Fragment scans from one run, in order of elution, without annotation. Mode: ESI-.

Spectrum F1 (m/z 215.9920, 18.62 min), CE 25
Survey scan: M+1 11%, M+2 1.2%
125.8714 (45), 144.0071 (24), 157.8611 (44), 215.9921 (999)

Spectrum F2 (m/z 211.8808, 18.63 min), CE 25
126.9032 (999), 211.8807 (237)

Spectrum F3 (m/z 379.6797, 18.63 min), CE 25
126.9032 (56), 252.7758 (999), 379.6785 (44)

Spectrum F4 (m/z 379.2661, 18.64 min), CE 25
115.1140 (205), 126.9031 (218), 144.8225 (169), 154.1697 (201), 174.9547 (999), 184.8616 (592), 215.7876 (246), 252.7752 (550)

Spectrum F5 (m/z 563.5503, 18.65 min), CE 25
78.6691 (42), 98.2677 (44), 110.9338 (61), 158.3558 (36), 202.9556 (41), 227.8971 (78), 436.6458 (999), 465.5742 (39)

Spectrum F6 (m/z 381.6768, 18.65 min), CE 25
126.9031 (195), 254.7729 (999), 265.1461 (48), 381.6801 (36)

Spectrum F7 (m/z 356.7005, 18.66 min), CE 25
110.9367 (62), 126.9032 (847), 310.9030 (158), 356.7000 (999)

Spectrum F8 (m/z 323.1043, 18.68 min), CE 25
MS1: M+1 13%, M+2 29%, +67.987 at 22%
126.9036 (30), 264.8939 (30), 265.1461 (999), 323.1049 (102)

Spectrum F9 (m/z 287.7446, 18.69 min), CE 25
160.8402 (999), 287.7455 (31)

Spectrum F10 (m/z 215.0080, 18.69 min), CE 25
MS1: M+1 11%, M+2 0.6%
214.9592 (8), 214.9688 (5), 215.0078 (999), 215.0563 (6)

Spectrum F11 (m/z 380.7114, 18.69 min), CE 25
126.9032 (999), 380.7117 (709)

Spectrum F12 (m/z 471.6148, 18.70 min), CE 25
97.0642 (64), 126.9035 (46), 215.0887 (34), 255.2318 (62), 344.7109 (999)

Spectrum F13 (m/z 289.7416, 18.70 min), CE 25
162.8372 (999), 177.9113 (82), 289.7417 (45)

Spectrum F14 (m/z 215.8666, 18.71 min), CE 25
125.8715 (770), 144.0070 (302), 157.8613 (999)

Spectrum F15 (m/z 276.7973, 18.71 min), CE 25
92.9263 (16), 126.9032 (387), 276.7973 (999)

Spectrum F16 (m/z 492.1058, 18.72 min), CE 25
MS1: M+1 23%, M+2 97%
220.8513 (222), 228.9486 (37), 456.1290 (999), 492.1055 (406)

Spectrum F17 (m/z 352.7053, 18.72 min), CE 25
102.9470 (26), 126.9031 (605), 146.9367 (61), 174.8772 (25), 196.8117 (19), 352.7051 (999)

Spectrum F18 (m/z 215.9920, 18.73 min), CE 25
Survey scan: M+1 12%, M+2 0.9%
125.8714 (51), 144.0072 (25), 157.8612 (55), 215.9918 (999)

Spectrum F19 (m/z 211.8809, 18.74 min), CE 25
126.9032 (999), 211.8806 (235)

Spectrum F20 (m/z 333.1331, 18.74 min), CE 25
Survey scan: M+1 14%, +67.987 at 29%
126.9030 (31), 265.1458 (999), 265.1787 (32)

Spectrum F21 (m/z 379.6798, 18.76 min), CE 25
126.9027 (67), 252.7757 (999), 379.6792 (33)

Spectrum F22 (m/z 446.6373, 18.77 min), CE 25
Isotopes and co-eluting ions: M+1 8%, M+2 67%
126.9033 (999), 197.2145 (72), 432.2205 (85)

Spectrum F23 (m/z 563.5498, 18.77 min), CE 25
93.0474 (630), 110.9373 (662), 137.1657 (651), 217.2692 (759), 229.8364 (999), 231.1194 (664), 279.8176 (630), 328.9639 (742), 465.8173 (706), 563.5539 (731)

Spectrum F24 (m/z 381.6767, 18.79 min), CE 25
126.9031 (228), 254.7729 (999), 265.1459 (38), 381.6753 (34)

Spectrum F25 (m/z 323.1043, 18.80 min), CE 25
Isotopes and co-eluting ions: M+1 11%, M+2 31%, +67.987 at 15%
126.9034 (43), 265.1459 (999), 323.1038 (117)

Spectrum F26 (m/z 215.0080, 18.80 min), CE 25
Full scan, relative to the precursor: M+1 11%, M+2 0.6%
214.9579 (8), 215.0078 (999)

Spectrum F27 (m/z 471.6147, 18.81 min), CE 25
97.0641 (32), 126.9031 (36), 344.7108 (999)

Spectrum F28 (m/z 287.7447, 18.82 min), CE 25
160.8403 (999), 287.7444 (36)

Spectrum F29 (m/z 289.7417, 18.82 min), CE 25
162.8372 (999), 177.9113 (55), 289.7419 (53)

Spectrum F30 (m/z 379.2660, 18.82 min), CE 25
126.9043 (224), 174.9537 (999), 184.8620 (505), 252.7757 (890)

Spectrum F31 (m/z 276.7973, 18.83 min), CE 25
92.9262 (12), 126.9031 (373), 276.7972 (999)

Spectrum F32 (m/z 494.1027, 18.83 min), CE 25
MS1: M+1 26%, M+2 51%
126.9025 (35), 220.8521 (117), 221.9021 (41), 222.8480 (194), 379.3092 (37), 456.1278 (449), 458.1267 (999), 494.1040 (650)

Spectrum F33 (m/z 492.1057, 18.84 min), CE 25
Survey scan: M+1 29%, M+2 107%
220.8513 (238), 456.1295 (999), 492.1059 (460)

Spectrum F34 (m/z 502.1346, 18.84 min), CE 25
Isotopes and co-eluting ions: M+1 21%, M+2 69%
166.1370 (54), 168.0457 (65), 220.8513 (200), 228.9627 (91), 456.1300 (999)

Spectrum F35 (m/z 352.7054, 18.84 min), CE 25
126.9032 (869), 146.9370 (101), 218.8651 (58), 224.8534 (36), 228.9229 (52), 311.3636 (36), 352.7051 (999)

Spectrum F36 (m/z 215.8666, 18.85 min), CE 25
125.8714 (815), 144.0071 (306), 157.8611 (999)

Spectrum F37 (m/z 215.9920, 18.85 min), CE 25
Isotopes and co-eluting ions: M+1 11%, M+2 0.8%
125.8714 (51), 144.0069 (24), 157.8611 (54), 215.9916 (999)

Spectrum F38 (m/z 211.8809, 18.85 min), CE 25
126.9031 (999), 211.8807 (216)

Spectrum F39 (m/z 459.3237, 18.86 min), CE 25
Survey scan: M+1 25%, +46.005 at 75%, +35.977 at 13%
126.9032 (30), 222.8486 (45), 223.8473 (29), 229.2444 (40), 265.1465 (112), 313.1859 (29), 323.1061 (43), 459.3235 (999)

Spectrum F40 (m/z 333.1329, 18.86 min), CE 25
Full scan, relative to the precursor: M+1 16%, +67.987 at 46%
126.9029 (35), 265.1460 (999)

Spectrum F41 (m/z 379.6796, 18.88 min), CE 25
126.9035 (89), 227.9033 (68), 252.7761 (999), 379.6793 (46)

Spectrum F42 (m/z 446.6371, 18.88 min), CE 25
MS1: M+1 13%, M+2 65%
110.9393 (54), 126.9032 (999), 144.8955 (65), 155.0648 (54), 162.8375 (54), 261.1206 (51), 310.0876 (57)

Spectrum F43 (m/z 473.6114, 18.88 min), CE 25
110.9309 (50), 126.9033 (71), 156.9814 (38), 184.8618 (94), 228.8963 (61), 343.0002 (50), 346.7078 (999)

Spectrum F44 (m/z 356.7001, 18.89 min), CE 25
126.9032 (753), 310.9035 (91), 350.7388 (44), 356.7000 (999)

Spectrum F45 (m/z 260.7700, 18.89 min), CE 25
125.0955 (103), 126.9032 (999), 187.0961 (186), 260.7702 (798)

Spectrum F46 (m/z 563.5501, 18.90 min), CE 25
436.6464 (999), 436.7149 (47)

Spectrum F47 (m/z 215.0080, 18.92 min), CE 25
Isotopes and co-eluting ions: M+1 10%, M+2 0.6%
214.9582 (6), 215.0079 (999), 215.0557 (7), 215.1270 (5)

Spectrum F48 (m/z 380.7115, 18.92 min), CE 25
126.9032 (999), 380.7115 (609)

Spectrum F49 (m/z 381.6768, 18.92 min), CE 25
82.9594 (34), 94.0964 (34), 110.1405 (43), 126.9031 (360), 254.7729 (999), 265.1442 (55), 303.2606 (36)

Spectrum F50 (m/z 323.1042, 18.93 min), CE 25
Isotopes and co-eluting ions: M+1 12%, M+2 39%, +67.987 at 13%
126.9033 (43), 265.1459 (999), 265.1787 (41), 323.1029 (105)

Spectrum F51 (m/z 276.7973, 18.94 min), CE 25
92.9263 (13), 126.9032 (380), 276.7973 (999)

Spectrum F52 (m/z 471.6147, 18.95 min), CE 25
97.0643 (70), 126.9034 (50), 227.9127 (33), 233.1006 (39), 255.2306 (43), 344.6626 (32), 344.7109 (999)

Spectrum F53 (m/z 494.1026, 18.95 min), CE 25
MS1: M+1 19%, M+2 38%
110.9310 (31), 190.0755 (35), 220.8520 (96), 222.8480 (177), 230.0307 (67), 356.2845 (32), 371.0174 (34), 456.1286 (419), 458.1263 (999), 494.1034 (692)

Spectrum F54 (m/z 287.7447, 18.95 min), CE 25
160.8403 (999), 287.7445 (47)

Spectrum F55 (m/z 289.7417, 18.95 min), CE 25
162.8372 (999), 177.9112 (62), 289.7419 (41)

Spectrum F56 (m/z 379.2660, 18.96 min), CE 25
115.1294 (228), 119.1110 (212), 126.9035 (335), 174.9541 (999), 184.8614 (617), 228.8063 (236), 252.7760 (913), 307.8997 (239)

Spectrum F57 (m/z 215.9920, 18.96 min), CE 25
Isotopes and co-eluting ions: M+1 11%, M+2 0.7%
125.8714 (56), 144.0071 (23), 157.8612 (60), 215.9914 (999)

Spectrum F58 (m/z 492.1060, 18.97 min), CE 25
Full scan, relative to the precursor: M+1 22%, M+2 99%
220.8510 (208), 456.1293 (999), 492.1056 (528)

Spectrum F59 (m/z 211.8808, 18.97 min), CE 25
126.9032 (999), 211.8806 (232)

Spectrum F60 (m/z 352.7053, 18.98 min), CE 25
126.9032 (680), 146.9370 (41), 267.1410 (23), 352.7051 (999)

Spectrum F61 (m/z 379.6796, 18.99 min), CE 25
126.9029 (84), 227.8995 (39), 252.7759 (999), 379.6792 (34)

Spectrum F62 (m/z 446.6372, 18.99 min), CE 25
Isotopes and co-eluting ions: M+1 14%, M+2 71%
126.9030 (999), 192.1968 (60), 229.2286 (76), 229.2513 (78), 318.0814 (67), 368.8735 (74), 439.1347 (60)

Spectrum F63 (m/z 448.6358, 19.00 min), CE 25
85.8758 (50), 86.4616 (48), 104.1274 (50), 126.9033 (580), 301.5445 (69), 448.6359 (999)

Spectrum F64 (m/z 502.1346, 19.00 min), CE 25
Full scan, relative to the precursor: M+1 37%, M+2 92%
110.9313 (62), 118.9060 (49), 138.9311 (49), 168.0427 (56), 220.8517 (213), 229.9109 (58), 456.1294 (999)

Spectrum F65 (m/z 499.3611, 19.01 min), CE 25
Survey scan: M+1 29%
125.0953 (978), 126.9036 (277), 187.0959 (518), 243.1218 (536), 255.2310 (999), 261.1321 (481), 499.3648 (535)

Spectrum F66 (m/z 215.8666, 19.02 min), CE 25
125.8714 (890), 144.0073 (353), 157.8613 (999)

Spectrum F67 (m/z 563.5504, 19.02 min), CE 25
192.0861 (479), 435.9615 (613), 436.7144 (999), 517.1401 (521), 563.5492 (862)

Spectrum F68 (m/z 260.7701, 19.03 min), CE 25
125.0955 (96), 126.9032 (999), 187.0958 (216), 260.7699 (713)

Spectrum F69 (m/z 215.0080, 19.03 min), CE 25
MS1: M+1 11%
214.9686 (5), 215.0078 (999), 215.0468 (5), 215.0570 (9), 215.1268 (5)

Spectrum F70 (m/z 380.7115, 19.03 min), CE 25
126.9032 (999), 380.7114 (704)

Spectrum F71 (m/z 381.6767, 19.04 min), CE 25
126.9031 (210), 254.7726 (999), 265.1477 (50), 381.6749 (46)

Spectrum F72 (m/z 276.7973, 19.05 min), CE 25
92.9261 (12), 126.9032 (362), 276.7972 (999)

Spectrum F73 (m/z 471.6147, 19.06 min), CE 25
97.0642 (59), 126.9031 (37), 255.2304 (37), 344.7110 (999)

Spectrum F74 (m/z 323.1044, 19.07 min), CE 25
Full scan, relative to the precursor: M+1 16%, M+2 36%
126.9035 (31), 227.7941 (75), 265.1460 (999), 323.1048 (95)

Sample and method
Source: Mus musculus
Instrument: Thermo Q Exactive Plus Orbitrap
Preparation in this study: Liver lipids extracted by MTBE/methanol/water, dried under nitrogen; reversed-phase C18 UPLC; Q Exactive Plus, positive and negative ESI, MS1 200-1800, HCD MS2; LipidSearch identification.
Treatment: high-fat diet
Method: negative mode, reversed phase C18
Time: 16 weeks
Material: liver
Genotype: LBP overexpression knock-in (LBP KI/KI)
Study: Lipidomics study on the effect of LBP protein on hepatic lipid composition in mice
